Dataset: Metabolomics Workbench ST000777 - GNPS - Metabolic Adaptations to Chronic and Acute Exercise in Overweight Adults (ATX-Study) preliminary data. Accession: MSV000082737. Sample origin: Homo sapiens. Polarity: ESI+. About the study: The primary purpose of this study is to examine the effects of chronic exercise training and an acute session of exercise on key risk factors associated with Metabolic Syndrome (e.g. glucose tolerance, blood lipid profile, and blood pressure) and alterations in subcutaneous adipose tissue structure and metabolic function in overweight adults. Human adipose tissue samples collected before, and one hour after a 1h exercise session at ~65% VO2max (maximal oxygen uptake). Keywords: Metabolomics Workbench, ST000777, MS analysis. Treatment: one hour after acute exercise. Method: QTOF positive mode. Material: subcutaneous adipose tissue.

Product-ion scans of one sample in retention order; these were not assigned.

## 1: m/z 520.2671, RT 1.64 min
| m/z | rel. int. |
|---|---|
| 105.0662 | 5 |
| 119.0868 | 14 |
| 249.1127 | 6 |
| 383.1881 | 4 |
| 503.2466 | 100 |
| 520.2698 | 20 |

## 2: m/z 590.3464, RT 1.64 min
| m/z | rel. int. |
|---|---|
| 88.1138 | 20 |
| 510.4418 | 2 |
| 527.8860 | 4 |
| 590.3439 | 100 |

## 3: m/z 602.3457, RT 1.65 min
| m/z | rel. int. |
|---|---|
| 100.1126 | 12 |
| 119.0483 | 1 |
| 119.0829 | 3 |
| 133.0656 | 1 |
| 397.1528 | 3 |
| 503.2436 | 15 |
| 542.1870 | 3 |
| 585.4437 | 2 |
| 602.3492 | 100 |

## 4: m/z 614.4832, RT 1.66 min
| m/z | rel. int. |
|---|---|
| 89.0666 | 1 |
| 133.0852 | 2 |
| 415.2407 | 1 |
| 415.2659 | 2 |
| 451.2294 | 1 |
| 496.1568 | 2 |
| 532.3577 | 3 |
| 555.1647 | 4 |
| 555.1743 | 2 |
| 597.4352 | 5 |
| 597.4703 | 17 |
| 614.4866 | 100 |

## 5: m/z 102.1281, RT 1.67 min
| m/z | rel. int. |
|---|---|
| 57.0740 | 1 |
| 58.0668 | 1 |
| 60.0480 | 35 |
| 60.0840 | 19 |
| 102.1295 | 100 |

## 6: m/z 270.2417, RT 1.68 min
| m/z | rel. int. |
|---|---|
| 57.0746 | 4 |
| 60.0467 | 4 |
| 151.0895 | 7 |
| 209.9589 | 11 |
| 211.1119 | 6 |
| 235.1160 | 18 |
| 253.1242 | 15 |
| 253.1631 | 19 |
| 270.2408 | 100 |

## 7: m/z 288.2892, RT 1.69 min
| m/z | rel. int. |
|---|---|
| 88.1163 | 6 |
| 99.0510 | 3 |
| 106.0846 | 2 |
| 167.9894 | 3 |
| 205.0540 | 1 |
| 228.2416 | 6 |
| 229.1145 | 2 |
| 253.2164 | 13 |
| 271.2354 | 10 |
| 288.2924 | 100 |

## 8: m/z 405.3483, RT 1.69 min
| m/z | rel. int. |
|---|---|
| 123.1167 | 5 |
| 241.0215 | 2 |
| 261.0801 | 3 |
| 284.9423 | 3 |
| 322.2145 | 2 |
| 332.2578 | 21 |
| 346.2191 | 1 |
| 405.3506 | 100 |

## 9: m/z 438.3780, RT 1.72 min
| m/z | rel. int. |
|---|---|
| 171.9255 | 4 |
| 317.0182 | 16 |
| 378.1959 | 6 |
| 421.3596 | 18 |
| 438.3760 | 100 |

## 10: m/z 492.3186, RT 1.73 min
| m/z | rel. int. |
|---|---|
| 102.1308 | 10 |
| 175.1131 | 4 |
| 177.1126 | 6 |
| 251.0430 | 13 |
| 307.1109 | 41 |
| 363.1788 | 15 |
| 419.2250 | 10 |
| 419.2468 | 18 |
| 475.2938 | 92 |
| 492.3191 | 100 |

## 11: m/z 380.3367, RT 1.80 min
| m/z | rel. int. |
|---|---|
| 57.0742 | 6 |
| 88.1094 | 6 |
| 102.1299 | 12 |
| 175.0194 | 5 |
| 195.1192 | 42 |
| 214.9538 | 6 |
| 251.0459 | 42 |
| 251.0624 | 16 |
| 256.9719 | 9 |
| 279.0912 | 7 |
| 319.1989 | 14 |
| 320.1978 | 35 |
| 363.1639 | 15 |
| 363.3110 | 100 |
| 380.3345 | 77 |

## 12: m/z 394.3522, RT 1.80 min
| m/z | rel. int. |
|---|---|
| 88.1155 | 9 |
| 100.1149 | 15 |
| 127.0887 | 10 |
| 150.0262 | 4 |
| 156.0719 | 5 |
| 166.0641 | 5 |
| 195.1203 | 10 |
| 197.1156 | 6 |
| 210.1307 | 6 |
| 229.9253 | 26 |
| 271.9720 | 10 |
| 274.1265 | 3 |
| 279.1761 | 3 |
| 334.1676 | 100 |
| 334.2036 | 4 |
| 377.2597 | 52 |
| 377.2982 | 6 |
| 377.3263 | 83 |
| 394.3498 | 3 |
